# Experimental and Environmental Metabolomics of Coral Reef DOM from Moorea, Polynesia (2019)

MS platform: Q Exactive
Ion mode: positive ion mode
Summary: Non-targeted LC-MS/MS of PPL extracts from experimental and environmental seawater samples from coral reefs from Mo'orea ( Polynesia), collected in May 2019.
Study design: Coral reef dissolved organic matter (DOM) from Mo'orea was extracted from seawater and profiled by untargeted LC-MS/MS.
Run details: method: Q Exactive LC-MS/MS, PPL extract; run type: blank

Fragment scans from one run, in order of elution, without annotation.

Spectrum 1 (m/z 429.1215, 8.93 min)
371.163 100
80.948 16

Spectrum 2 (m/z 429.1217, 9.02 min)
371.163 100
80.948 16

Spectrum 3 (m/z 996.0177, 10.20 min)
91.057 100
418.996 95
167.056 80
299.062 76
149.045 49
225.043 39
344.977 34
489.056 22
415.037 21
223.064 20
475.004 18
239.095 15
400.983 13
359.029 13
460.950 12
227.023 10
281.051 10
283.031 9
402.964 7
563.075 6
478.959 6
493.017 6

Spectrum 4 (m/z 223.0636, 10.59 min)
223.064 100
82.945 41
163.058 14
149.023 12
96.922 11
99.045 9
209.013 8

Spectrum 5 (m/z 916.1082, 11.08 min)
299.062 100
418.996 52
91.057 33
167.056 28
149.045 17
239.095 14
283.030 12
489.056 12
281.052 11
225.043 10
355.070 10
344.977 7
400.983 7
285.010 6
415.036 5
221.085 5
402.963 5
460.952 5
475.005 5
223.064 5
297.083 4
268.978 4

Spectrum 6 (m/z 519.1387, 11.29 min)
299.062 100
167.056 30
149.045 20
91.057 19
344.979 18
281.052 12
283.030 11
415.037 9
359.029 8
239.094 7
225.044 6
223.064 6
91.888 4
274.143 4
234.111 3
191.020 3

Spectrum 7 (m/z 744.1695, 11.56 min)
299.062 100
418.996 90
91.057 75
239.095 62
167.056 59
149.045 45
489.056 40
221.085 31
534.968 24
225.043 23
355.070 21
460.949 19
285.010 18
415.036 15
344.975 14
281.052 14
400.987 13
552.983 7
227.022 7
283.031 6
359.030 6
223.065 6

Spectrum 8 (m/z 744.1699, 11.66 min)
418.996 100
299.062 97
91.057 78
239.095 69
167.056 63
149.045 44
489.056 37
221.085 28
225.042 28
355.070 25
460.950 19
415.037 18
534.971 18
285.010 17
344.976 17
281.051 17
400.984 14
283.031 10
478.962 7
268.979 7
552.980 7
359.030 6

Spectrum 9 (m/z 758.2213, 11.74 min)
299.062 100
359.029 39
91.057 39
167.056 33
239.095 24
149.045 22
225.043 20
344.978 14
355.071 13
285.010 12
415.036 11
429.089 11
281.051 11
221.084 9
283.031 6
503.107 5
341.018 5
227.022 3
342.997 3

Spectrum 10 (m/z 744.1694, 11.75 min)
299.062 100
418.996 76
91.057 71
167.056 65
239.096 60
149.045 49
489.056 33
225.043 26
221.084 20
285.011 19
355.071 19
534.970 18
283.029 17
344.977 16
400.986 13
281.052 12
460.952 9
415.040 9
438.988 6
418.452 6
691.981 6
227.022 5

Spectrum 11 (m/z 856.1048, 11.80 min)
299.062 100
445.084 36
359.029 26
91.057 18
281.051 12
283.030 11
167.056 7
357.013 7
355.070 6
181.071 6
285.009 5
225.043 4
163.060 4
237.080 4
297.083 4
149.045 4
107.052 3

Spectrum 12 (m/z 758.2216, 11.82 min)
299.062 100
91.057 38
359.029 37
167.056 29
239.095 25
149.045 23
225.043 20
344.977 15
281.051 14
355.071 14
415.037 14
429.089 10
221.085 9
285.010 9
283.031 5
503.108 5
227.022 4
342.999 4
268.979 3
324.987 3
341.019 3

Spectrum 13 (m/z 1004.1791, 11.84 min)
299.062 100
355.070 50
91.057 44
285.010 30
359.029 22
225.043 20
223.064 16
281.051 14
167.055 14
283.031 12
239.096 10
149.045 10
268.978 9
303.020 7
373.081 7
371.102 7
429.090 7
227.022 6
297.082 5
344.977 4
267.000 4
221.084 4

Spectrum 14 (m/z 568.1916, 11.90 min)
299.062 100
237.079 82
355.070 64
91.057 42
285.010 32
223.064 31
371.102 20
167.056 19
225.043 19
281.051 12
359.029 12
149.045 11
373.080 11
344.977 10
415.037 10
268.979 8
303.020 7
283.031 6
297.082 5
239.095 5
227.023 5
181.071 3

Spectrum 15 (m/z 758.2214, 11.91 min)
299.062 100
91.057 34
359.029 33
167.056 32
239.095 24
149.045 22
225.043 19
344.977 16
281.051 12
415.037 12
355.070 11
429.089 10
221.085 10
285.010 9
283.031 6
503.107 5
341.018 4
227.023 4
342.997 4

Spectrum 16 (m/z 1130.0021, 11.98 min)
91.057 100
167.056 85
299.062 65
149.045 54
239.095 32
460.951 28
225.043 20
534.971 19
594.937 16
221.085 15
608.991 14
344.977 13
283.031 12
478.961 11
612.943 9
549.026 9
355.070 8
281.051 7
285.010 7
359.029 6
475.003 6
552.980 6

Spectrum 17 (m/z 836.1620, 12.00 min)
445.084 100
359.028 57
91.057 47
418.996 30
167.056 29
344.977 22
149.045 19
415.037 19
489.057 13
239.096 12
299.062 11
181.071 10
357.013 9
225.043 9
460.952 8
107.053 7
594.940 6
355.069 6
549.021 6
163.060 5
342.999 5
608.990 5

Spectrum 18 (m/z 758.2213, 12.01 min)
299.062 100
359.029 40
167.056 33
91.057 32
239.095 25
225.043 21
149.045 19
344.977 15
355.070 14
281.052 12
415.036 12
221.085 11
429.089 10
285.009 9
503.109 6
283.031 5
342.997 5
227.023 5
341.016 5

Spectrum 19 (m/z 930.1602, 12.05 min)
299.062 100
355.070 33
91.057 32
359.029 22
285.010 21
225.043 16
167.056 15
223.064 15
281.051 11
283.031 10
149.045 9
239.095 6
429.088 6
297.083 5
268.979 5
371.102 5
373.081 5
344.977 5
303.020 4
227.022 4
415.036 3

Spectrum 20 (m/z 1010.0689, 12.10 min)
299.062 100
91.057 36
285.010 23
355.070 21
225.043 21
359.029 15
281.051 15
283.031 15
223.064 11
167.056 11
149.045 8
268.978 8
297.082 5
227.023 4
239.095 4
266.999 4
303.020 4
373.081 3

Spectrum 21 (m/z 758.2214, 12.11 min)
299.062 100
359.029 40
91.057 33
167.056 25
149.045 22
225.043 21
239.095 19
281.051 16
344.977 13
355.071 12
429.089 10
415.037 10
221.085 9
285.010 7
227.023 6
503.106 5
283.029 4

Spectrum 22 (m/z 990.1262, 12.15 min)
91.057 100
299.062 99
167.056 63
418.996 56
355.070 41
149.045 40
225.043 24
239.096 24
475.005 24
285.010 24
359.029 23
223.063 18
415.037 13
281.051 13
283.031 12
344.978 12
221.085 11
489.056 11
563.073 11
268.979 9
493.016 9
400.985 7

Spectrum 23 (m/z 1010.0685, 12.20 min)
299.062 100
91.057 32
355.071 30
359.027 19
285.010 18
225.043 16
223.064 16
281.051 14
283.031 9
268.978 7
167.056 7
297.082 5
303.020 5
91.890 4
149.045 4
901.056 4
371.102 4
239.096 4
525.367 4
180.215 4
380.052 3
327.931 3

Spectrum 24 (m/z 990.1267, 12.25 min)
299.062 100
91.057 61
167.056 31
355.070 27
285.010 24
149.045 21
418.995 21
225.043 17
281.051 15
283.031 13
359.029 12
239.095 12
223.064 10
475.004 9
268.979 8
344.976 8
415.036 6
303.021 6
221.084 5
227.023 4
373.082 4
489.056 4

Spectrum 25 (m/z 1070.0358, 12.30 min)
299.062 100
418.995 61
91.057 52
167.056 40
149.045 22
239.095 17
415.037 14
489.055 13
225.043 12
475.004 12
281.051 11
344.977 11
283.031 11
355.070 10
285.010 7
400.985 7
221.085 7
359.029 6
223.064 6
460.950 5
297.083 5
402.963 4

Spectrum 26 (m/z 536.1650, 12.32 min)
299.062 100
167.056 27
149.045 18
344.977 15
281.051 14
91.057 14
415.037 13
359.029 9
239.095 8
283.031 7
225.044 5
223.064 5
221.085 4
503.107 3

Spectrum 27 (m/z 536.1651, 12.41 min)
299.062 100
167.055 27
149.045 17
344.977 15
281.051 13
91.057 12
415.037 11
359.029 9
239.095 7
225.043 5
283.031 5
503.108 4
223.064 4

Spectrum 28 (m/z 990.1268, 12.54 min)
299.062 100
91.057 41
355.071 26
167.056 25
418.995 22
281.051 14
239.095 13
225.043 11
285.009 11
149.045 10
475.003 9
283.031 8
359.030 7
415.038 7
489.055 6
223.064 6
221.085 5
344.978 4
460.951 4
227.022 4
400.983 4
299.027 3

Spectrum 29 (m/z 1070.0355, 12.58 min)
299.062 100
91.057 87
167.056 69
418.996 65
149.045 43
225.043 31
239.095 26
475.003 23
344.976 21
415.037 18
359.028 15
283.030 12
223.064 11
221.085 11
460.951 11
281.052 11
227.022 8
402.965 8
489.054 8
493.016 8
400.984 7
91.888 6

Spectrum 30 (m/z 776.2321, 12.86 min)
355.070 100
299.062 82
91.057 64
359.029 59
285.010 53
223.064 34
371.102 29
225.043 26
429.089 25
167.056 23
149.045 16
268.978 14
373.081 13
281.051 13
303.020 10
297.083 8
341.018 7
239.095 6
342.997 6
227.023 5
283.031 5
445.120 5

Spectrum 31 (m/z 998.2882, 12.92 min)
355.070 100
91.057 91
299.062 86
359.029 85
285.010 80
167.056 30
225.043 26
429.089 24
149.045 21
371.102 19
268.978 18
303.021 16
223.064 15
373.080 11
281.052 11
239.095 10
341.017 9
344.976 8
415.038 8
342.996 7
283.031 7
324.987 6

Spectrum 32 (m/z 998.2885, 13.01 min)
355.070 100
91.057 75
359.029 75
299.062 75
285.010 58
429.089 30
371.102 27
167.056 24
225.043 22
149.045 17
268.978 16
223.064 14
373.081 14
281.051 11
303.020 11
239.095 9
341.018 7
342.997 6
283.031 6
445.119 6
344.978 6
415.037 5
